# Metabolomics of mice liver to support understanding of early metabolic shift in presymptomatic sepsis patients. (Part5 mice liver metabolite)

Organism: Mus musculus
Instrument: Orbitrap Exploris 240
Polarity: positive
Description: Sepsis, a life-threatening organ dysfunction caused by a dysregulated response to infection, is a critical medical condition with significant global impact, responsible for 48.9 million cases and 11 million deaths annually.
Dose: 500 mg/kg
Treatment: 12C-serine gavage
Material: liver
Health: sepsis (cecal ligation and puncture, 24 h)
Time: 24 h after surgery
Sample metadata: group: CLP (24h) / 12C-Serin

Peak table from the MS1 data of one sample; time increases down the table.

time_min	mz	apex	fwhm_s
6.98	933.347	4.1e5	4
6.98	933.289	3.9e5	3
6.98	933.524	3.4e5	3
6.98	933.465	3.3e5	5
6.98	933.169	2.9e5	4
6.98	933.642	2.3e5	3
6.98	933.111	2.1e5	3
6.98	84.960	2.0e5	100
6.98	933.703	2.0e5	3
6.98	933.229	1.7e5	4
6.98	933.818	1.2e5	3
6.98	151.075	9.0e4	9
6.98	180.102	8.8e4	9
6.99	392.749	1.8e5	3
6.99	936.458	1.3e5	5
6.99	281.196	1.3e5	7
6.99	116.986	1.3e5	73
6.99	933.759	1.2e5	4
6.99	936.811	1.2e5	4
6.99	333.300	8.0e4	180
6.99	190.077	6.5e4	50
6.99	166.086	6.2e4	9
6.99	244.154	5.8e4	19
7.00	763.325	6.6e5	3
7.00	618.098	5.8e5	3
7.00	763.479	5.5e5	3
7.00	763.556	4.6e5	3
7.00	901.928	4.3e5	3
7.00	902.019	4.0e5	3
7.00	826.686	3.9e5	3
7.00	763.632	3.4e5	3
7.00	708.874	3.3e5	3
7.00	823.794	3.2e5	3
7.00	342.189	2.8e5	3
7.00	902.202	2.7e5	3
7.00	708.945	2.6e5	3
7.00	708.803	2.2e5	3
7.00	242.223	1.9e5	3
7.00	763.708	1.6e5	3
7.00	709.159	1.5e5	3
7.00	708.732	1.4e5	3
7.00	765.092	1.2e5	3
7.00	901.658	1.1e5	3
7.00	831.092	9.4e4	3
7.01	763.172	4.2e5	3
7.01	827.185	3.5e5	3
7.01	902.110	3.2e5	3
7.01	195.099	3.1e5	3
7.01	826.601	3.1e5	3
7.01	299.110	2.9e5	3
7.01	252.207	2.9e5	3
7.01	901.838	2.9e5	3
7.01	277.128	2.9e5	3
7.01	294.155	1.8e5	3
7.01	828.681	1.7e5	3
7.01	175.096	1.4e5	3
7.01	157.086	1.2e5	4
7.01	828.517	1.0e5	3
7.01	189.112	6.7e4	3
7.02	227.212	3.7e5	3
7.02	294.215	3.2e5	3
7.03	212.176	3.0e5	3
7.03	116.107	1.8e5	5
7.03	756.450	1.7e5	3
7.03	780.299	1.3e5	3
7.03	780.177	1.2e5	3
7.03	891.486	1.0e5	3
7.03	231.159	9.3e4	5
7.03	193.122	7.6e4	7
7.03	253.142	7.3e4	11
7.05	277.158	4.4e5	3
7.05	636.090	3.2e5	3
7.05	266.223	2.4e5	3
7.05	69.070	2.1e5	3
7.05	635.840	2.1e5	3
7.05	123.080	1.7e5	37
7.05	847.450	1.0e5	3
7.05	271.115	9.7e4	8
7.05	249.170	8.7e4	3
7.05	278.888	8.3e4	75
7.06	364.233	5.4e5	3
7.06	111.117	2.4e5	3
7.06	141.091	2.0e5	29
7.06	158.118	1.9e5	4
7.06	213.110	1.6e5	4
7.06	592.837	1.2e5	3
7.06	228.159	8.9e4	3
7.06	342.249	8.7e4	5
7.06	159.102	5.9e4	5
7.07	453.344	4.4e5	3
7.07	707.637	4.2e5	3
7.07	707.888	3.8e5	2
7.07	707.387	2.4e5	3
7.07	843.790	1.2e5	3
7.07	221.138	9.9e4	5
7.08	325.222	2.7e5	5
7.08	836.970	1.0e5	4
7.08	70.065	5.9e4	4
7.08	347.204	5.5e4	3
7.09	845.965	2.8e5	3
7.09	845.867	2.0e5	5
7.09	846.167	1.8e5	3
7.09	769.605	7.1e4	4
7.09	248.900	6.2e4	93
7.09	218.139	6.1e4	3
7.10	846.067	3.1e5	3
7.10	769.152	2.8e5	3
7.10	769.335	2.5e5	3
7.10	769.244	2.1e5	4
7.10	769.061	1.7e5	4
7.10	845.764	1.2e5	3
7.10	255.232	7.1e4	171
7.11	167.107	3.7e5	17
7.11	856.064	3.4e5	3
7.11	245.138	2.5e5	3
7.11	285.131	1.8e5	3
7.11	386.275	1.2e5	4
7.12	544.317	5.4e5	3
7.12	306.155	3.0e5	3
7.12	343.137	2.2e5	3
7.12	229.107	1.1e5	3
7.12	139.112	1.1e5	13
7.13	280.238	5.7e5	3
7.13	281.184	2.6e5	4
7.13	184.133	2.5e5	3
7.13	236.907	1.6e5	33
7.15	335.134	5.9e5	3
7.15	229.143	4.9e5	3
7.15	301.162	3.4e5	3
7.15	269.136	3.3e5	4
7.15	277.141	2.6e5	3
7.15	128.107	2.3e5	6
7.15	846.466	1.3e5	3
7.15	90.091	1.1e5	39
7.15	128.071	1.1e5	65
7.15	246.170	9.4e4	4
7.15	236.072	9.0e4	64
7.15	199.133	8.5e4	9
7.16	750.406	4.4e5	3
7.16	241.141	3.8e5	4
7.16	169.122	3.3e5	5
7.16	675.466	2.7e5	3
7.16	675.666	1.6e5	3
7.16	688.570	1.5e5	3
7.16	83.060	9.4e4	83
7.16	119.085	9.3e4	7
7.16	450.825	8.7e4	20
7.16	88.112	8.6e4	25
7.17	577.367	6.6e5	3
7.17	107.085	4.0e5	7
7.17	750.295	3.6e5	3
7.17	750.519	3.2e5	4
7.17	764.855	2.9e5	3
7.17	764.745	2.8e5	3
7.17	688.471	2.4e5	4
7.17	764.633	2.3e5	3
7.17	81.070	2.1e5	11
7.17	168.138	2.0e5	5
7.17	186.149	1.9e5	5
7.17	196.170	1.4e5	107
7.17	675.566	1.4e5	3
7.17	97.065	1.3e5	32
7.17	226.952	1.1e5	21
7.17	765.079	1.1e5	3
7.18	599.380	5.5e5	3
7.18	223.130	4.9e5	5
7.18	321.131	3.2e5	3
7.18	688.371	2.9e5	3
7.18	163.075	2.3e5	5
7.18	750.628	2.3e5	4
7.18	191.104	2.0e5	3
7.18	859.964	1.6e5	3
7.18	113.096	1.2e5	14
7.19	115.037	1.2e5	78
7.20	789.762	6.0e5	3
7.20	711.188	5.3e5	3
7.20	621.393	5.1e5	3
7.20	710.886	4.9e5	3
7.20	790.207	4.4e5	3
7.20	790.318	3.9e5	3
7.20	710.787	3.5e5	3
7.20	163.977	2.4e5	156
7.20	888.731	2.0e5	3
7.20	888.484	1.9e5	3
7.20	888.357	1.8e5	3
7.20	118.979	1.4e5	54
7.21	789.874	6.7e5	4
7.21	710.987	4.9e5	4
7.21	588.830	4.4e5	3
7.21	643.407	3.7e5	3
7.21	434.275	3.3e5	3
7.21	713.386	1.8e5	3
7.21	164.984	1.8e5	62
7.21	99.080	1.3e5	4
7.21	308.900	1.2e5	31
7.21	175.133	1.1e5	4
7.21	278.888	9.0e4	5
7.21	257.137	8.8e4	4
7.21	239.126	8.2e4	4
7.22	293.186	5.8e5	3
7.22	273.167	5.6e5	5
7.22	233.115	4.5e5	3
7.22	117.091	2.9e5	6
7.22	207.159	2.8e5	6
7.22	104.963	2.1e5	180
7.22	197.117	1.8e5	13
7.22	207.099	1.5e5	11
7.22	139.112	1.2e5	4
7.22	215.128	1.2e5	5
7.23	211.133	2.3e5	20
7.23	235.154	1.6e5	4
7.23	127.112	1.6e5	3
7.23	857.734	1.2e5	3
7.23	121.101	1.1e5	10
7.23	130.963	1.1e5	52
7.24	127.015	5.4e5	3
7.24	121.050	4.6e5	3
7.24	101.060	3.8e5	7
7.24	828.146	3.0e5	3
7.24	827.978	3.0e5	5
7.24	98.984	2.5e5	3
7.24	812.171	2.4e5	4
7.24	131.107	1.5e5	3
7.26	710.651	2.0e5	3
7.26	181.122	1.6e5	15
7.26	253.142	9.5e4	5
7.27	336.166	4.3e5	3
7.27	193.122	2.6e5	3
7.28	179.961	6.6e5	3
7.28	202.144	5.8e5	3
7.28	133.101	5.2e5	3
7.28	93.070	3.7e5	3
7.28	181.071	2.6e5	3
7.28	142.123	2.4e5	3
7.28	183.138	1.7e5	5
7.29	189.112	5.3e5	5
7.29	203.128	5.1e5	3
7.29	171.102	4.8e5	3
7.29	183.102	3.7e5	22
7.29	123.117	3.6e5	11
7.29	199.169	1.7e5	12
7.29	88.968	1.5e5	82
7.30	819.153	3.4e5	3
7.30	200.107	2.2e5	3
7.31	195.138	3.4e5	5
7.31	819.210	2.1e5	3
7.32	83.085	5.7e5	3
7.32	819.264	4.2e5	5
7.32	109.101	3.5e5	13
7.32	776.149	3.4e5	4
7.33	195.099	6.2e5	3
7.37	90.977	2.8e5	24
7.38	186.149	5.5e5	5
7.38	784.039	4.5e5	5
7.39	165.127	5.6e5	3
7.40	201.148	5.9e5	3
7.40	745.784	5.1e5	4
7.41	775.049	6.1e5	4
7.41	884.165	3.3e5	4
7.42	805.568	3.9e5	5
7.48	751.914	4.8e5	7
7.48	203.086	4.4e5	13
7.50	167.107	3.5e5	24
7.53	155.107	6.2e5	21
7.53	293.196	5.1e5	3
7.54	88.022	4.7e5	3
7.54	186.149	2.6e5	3
7.57	109.065	5.8e5	3
7.57	151.112	4.2e5	4
7.60	179.143	2.4e5	3
7.62	225.110	4.4e5	3
7.62	238.179	4.1e5	5
7.62	217.143	2.6e5	5
7.62	195.138	2.0e5	9
7.63	90.977	3.8e5	77
7.64	549.343	5.7e5	3
7.65	571.356	6.0e5	3
7.65	683.378	5.5e5	4
7.65	683.545	4.3e5	3
7.65	213.149	2.7e5	8
7.66	186.149	6.7e5	3
7.66	820.054	5.3e5	3
7.66	187.133	3.8e5	3
7.66	311.183	2.9e5	4
7.67	144.138	6.6e5	3
7.67	241.141	6.3e5	3
7.67	337.116	5.8e5	3
7.67	682.291	2.8e5	9
7.67	239.164	2.0e5	5
7.67	88.968	1.9e5	5
7.69	384.296	5.6e5	4
7.69	367.269	5.3e5	4
7.69	239.128	3.5e5	3
7.69	201.149	3.0e5	7
7.69	123.117	2.8e5	26
7.69	261.110	2.8e5	3
7.69	169.122	2.6e5	19
7.69	271.190	2.3e5	6
7.70	226.952	2.2e5	5
7.72	257.115	5.1e5	4
7.72	200.164	4.6e5	3
7.72	353.266	2.2e5	5
7.73	236.907	2.8e5	76
7.73	183.138	2.4e5	3
7.73	874.085	2.4e5	3
7.74	192.138	4.8e5	3
7.74	299.062	4.3e5	4
7.75	199.180	4.7e5	4
7.75	246.222	3.6e5	3
7.76	95.085	6.4e5	5
7.76	289.141	5.6e5	7
7.76	97.101	3.6e5	3
7.76	121.101	2.4e5	5
7.77	123.080	2.4e5	30
7.79	255.159	4.8e5	3
7.79	127.112	2.8e5	4
7.80	195.138	3.6e5	9
7.80	217.143	3.1e5	3
7.81	117.091	1.4e5	4
7.82	191.164	5.5e5	3
7.82	219.138	4.6e5	4
7.83	183.138	3.2e5	6
7.84	240.196	5.4e5	3
7.84	241.141	5.3e5	3
7.84	215.164	4.1e5	5
7.84	201.149	3.2e5	3
7.85	237.157	6.2e5	3
7.85	81.070	4.9e5	4
7.85	237.147	4.3e5	6
7.85	100.076	2.6e5	8
7.85	99.044	2.2e5	6
7.85	442.338	1.6e5	3
7.86	317.243	6.0e5	3
7.86	102.091	3.5e5	4
7.86	137.132	2.7e5	3
7.86	185.154	2.4e5	6
7.86	281.174	2.1e5	15
7.88	98.984	6.5e5	3
7.88	350.987	6.2e5	3
7.88	254.994	6.1e5	3
7.88	348.990	5.6e5	3
7.88	176.989	5.2e5	3
7.88	268.238	1.9e5	3
7.89	244.206	4.1e5	3
7.89	227.127	1.7e5	11
7.91	253.143	2.0e5	5
7.91	207.174	1.7e5	7
7.91	285.206	1.4e5	4
7.91	313.143	1.3e5	10
7.92	759.572	4.2e5	9
7.92	308.186	3.9e5	3
7.92	223.117	1.7e5	81
7.93	197.154	3.6e5	19
7.93	210.185	3.3e5	3
7.94	376.298	6.4e5	20
7.94	242.212	5.1e5	3
7.94	266.139	3.0e5	3
7.94	340.348	2.9e5	16
7.94	183.174	1.8e5	21
7.94	286.201	1.4e5	3
7.94	181.159	1.2e5	3
7.95	163.075	1.7e5	3
7.95	153.091	1.4e5	8
7.96	396.274	3.5e5	3
7.96	269.174	2.0e5	25
7.96	221.154	1.4e5	4
7.96	324.275	1.3e5	6
7.97	277.179	3.5e5	4
7.97	179.107	2.9e5	4
7.97	263.164	1.7e5	5
7.97	71.086	1.4e5	29
7.98	97.101	5.8e5	4
7.98	309.204	5.1e5	5
7.98	177.127	4.4e5	4
7.98	135.080	2.9e5	3
7.98	187.148	2.8e5	4
7.98	205.159	2.7e5	5
7.98	255.136	2.5e5	3
7.98	194.115	2.1e5	59
7.99	427.317	3.1e5	3
7.99	87.077	2.7e5	18
7.99	382.296	2.0e5	3
7.99	221.117	1.2e5	6
8.00	213.149	3.1e5	11
8.00	223.169	2.8e5	22
8.00	301.141	1.4e5	49
8.02	285.206	3.2e5	5
8.02	384.274	2.9e5	5
8.02	307.188	2.7e5	3
8.02	369.384	2.6e5	20
8.02	241.143	2.1e5	5
8.02	226.141	1.6e5	52
8.02	304.175	1.6e5	52
8.02	100.112	1.5e5	65
8.02	371.315	1.3e5	53
8.02	97.065	1.1e5	5
8.03	295.190	5.6e5	3
8.03	490.265	4.0e5	3
8.03	267.195	3.1e5	6
8.03	339.214	3.0e5	3
